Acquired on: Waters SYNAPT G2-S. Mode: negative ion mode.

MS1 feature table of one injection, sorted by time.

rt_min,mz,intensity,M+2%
1.52,206.978,2.2e3,-
1.52,245.061,1.9e3,-
1.52,286.093,1.5e3,-
1.52,387.094,1.2e3,-
1.52,353.109,9.8e2,-
1.52,477.086,8.9e2,-
1.52,303.072,7.6e2,-
1.52,123.008,6.5e2,-
1.52,405.082,3.8e2,-
1.53,519.101,2.4e3,-
1.53,501.066,2.3e3,-
1.53,669.098,1.4e3,-
1.53,195.033,1.4e3,-
1.53,548.105,1.3e3,-
1.53,561.078,1.1e3,-
1.53,248.024,1.0e3,-
1.53,723.112,9.4e2,-
1.53,262.003,8.5e2,-
1.53,231.066,8.1e2,-
1.53,153.019,6.3e2,-
1.53,433.078,6.2e2,-
1.53,331.076,5.8e2,-
1.53,382.119,3.2e2,-
1.53,209.031,2.8e2,-
1.55,265.093,4.6e3,-
1.55,213.088,4.5e3,-
1.55,205.036,3.9e3,-
1.55,203.997,3.9e3,-
1.55,297.120,3.7e3,-
1.55,379.035,3.5e3,-
1.55,120.012,3.1e3,-
1.55,171.066,2.0e3,-
1.55,145.098,1.9e3,-
1.55,251.113,1.4e3,-
1.55,305.053,1.2e3,-
1.55,279.000,8.2e2,-
1.55,183.024,7.3e2,-
1.55,203.056,5.6e2,-
1.57,296.948,3.9e3,14
1.57,271.991,2.6e3,-
1.57,470.095,2.5e3,-
1.57,454.194,2.4e3,-
1.57,135.045,1.9e3,-
1.57,389.110,1.6e3,-
1.57,227.056,1.3e3,-
1.57,269.079,1.3e3,-
1.57,388.089,1.2e3,-
1.57,266.035,1.2e3,-
1.57,331.098,1.1e3,-
1.57,492.574,1.0e3,-
1.57,208.989,9.8e2,-
1.57,224.963,9.7e2,-
1.57,287.089,8.4e2,-
1.57,300.120,6.8e2,-
1.57,274.130,5.9e2,-
1.57,230.998,5.0e2,-
1.57,359.104,3.2e2,-
1.59,162.023,4.5e3,-
1.59,309.119,4.4e3,-
1.59,238.021,3.5e3,-
1.59,220.993,2.8e3,-
1.59,354.084,1.6e3,-
1.59,275.024,1.5e3,-
1.59,192.981,1.2e3,-
1.59,145.014,1.1e3,-
1.59,230.013,7.6e2,-
1.59,341.148,7.5e2,-
1.59,262.989,7.0e2,-
1.59,145.050,6.3e2,-
1.59,279.073,5.2e2,-
1.59,141.019,4.8e2,-
1.59,190.018,3.6e2,-
1.59,240.017,3.5e2,-
1.60,220.976,2.4e3,-
1.60,172.061,1.6e3,-
1.60,234.992,1.1e3,-
1.60,243.051,1.1e3,-
1.60,394.079,8.8e2,-
1.60,368.100,7.3e2,-
1.60,128.071,6.7e2,-
1.62,160.062,3.6e3,-
1.62,244.083,3.2e3,-
1.62,158.082,2.5e3,-
1.62,184.061,2.2e3,-
1.62,359.064,1.9e3,-
1.62,272.993,1.7e3,-
1.62,116.071,1.7e3,-
1.62,435.076,8.2e2,-
1.62,306.120,5.1e2,-
1.62,616.248,4.5e2,-
1.64,124.007,1.7e3,-
1.64,245.024,9.9e2,-
1.64,216.034,7.6e2,-
1.64,323.098,6.9e2,-
1.64,179.056,6.5e2,-
1.64,231.993,6.4e2,-
1.64,239.024,6.1e2,-
1.65,139.040,4.4e3,-
1.65,250.075,4.0e3,-
1.65,302.082,2.8e3,-
